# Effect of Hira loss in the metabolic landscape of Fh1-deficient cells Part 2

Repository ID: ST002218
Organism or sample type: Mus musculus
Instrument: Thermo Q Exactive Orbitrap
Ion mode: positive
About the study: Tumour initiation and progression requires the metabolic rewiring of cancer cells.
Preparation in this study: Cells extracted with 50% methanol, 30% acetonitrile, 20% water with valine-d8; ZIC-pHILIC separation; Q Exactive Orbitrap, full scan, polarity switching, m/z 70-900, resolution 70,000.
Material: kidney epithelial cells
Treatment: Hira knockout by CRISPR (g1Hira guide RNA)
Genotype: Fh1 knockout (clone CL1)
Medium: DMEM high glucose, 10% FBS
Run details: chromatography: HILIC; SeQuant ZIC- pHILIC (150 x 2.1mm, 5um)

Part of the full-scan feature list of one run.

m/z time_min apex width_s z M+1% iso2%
711.137 13.99 1.4e5 10 - - -
709.719 14.01 1.6e5 11 - - -
243.158 14.03 8.4e5 15 2 25 -
884.580 14.03 2.2e5 11 - - -
372.035 14.05 7.0e5 10 - - -
505.976 14.05 3.1e5 19 - - -
340.063 14.05 1.8e5 15 - - -
486.063 14.07 2.1e5 9 - - -
98.984 14.09 6.6e5 11 - - -
857.068 14.09 1.5e5 11 - - -
137.064 14.11 4.3e5 15 - - -
137.080 14.11 2.4e5 13 - - -
137.081 14.11 1.4e5 26 - - -
400.244 14.14 4.8e5 312 - - -
94.065 14.14 1.8e5 15 - - -
884.736 14.14 1.7e5 19 - - -
881.718 14.14 1.7e5 8 - - -
306.075 14.14 1.4e5 23 - - -
705.794 14.14 1.3e5 9 - - -
237.169 14.14 1.3e5 71 - - -
138.068 14.16 1.1e6 14 - - -
403.232 14.16 9.5e5 316 - - -
635.189 14.16 6.8e5 9 1 32 -
847.195 14.16 1.7e5 6 - - -
566.042 14.16 1.4e5 8 - - -
98.984 14.18 6.7e5 23 - - -
831.111 14.18 5.0e5 10 - - -
618.198 14.18 2.0e5 21 - - -
793.495 14.18 1.5e5 9 - - -
137.084 14.20 1.6e5 9 - - -
881.601 14.22 2.5e5 9 - - -
404.236 14.24 2.6e5 314 - - -
835.257 14.24 2.2e5 28 - - -
362.985 14.24 1.9e5 29 - - -
793.644 14.24 1.6e5 21 - - -
199.132 14.24 1.4e5 8 - - -
139.015 14.26 2.4e5 341 - - -
835.312 14.26 2.4e5 14 - - -
755.900 14.26 2.2e5 10 - - -
617.822 14.26 1.7e5 20 - - -
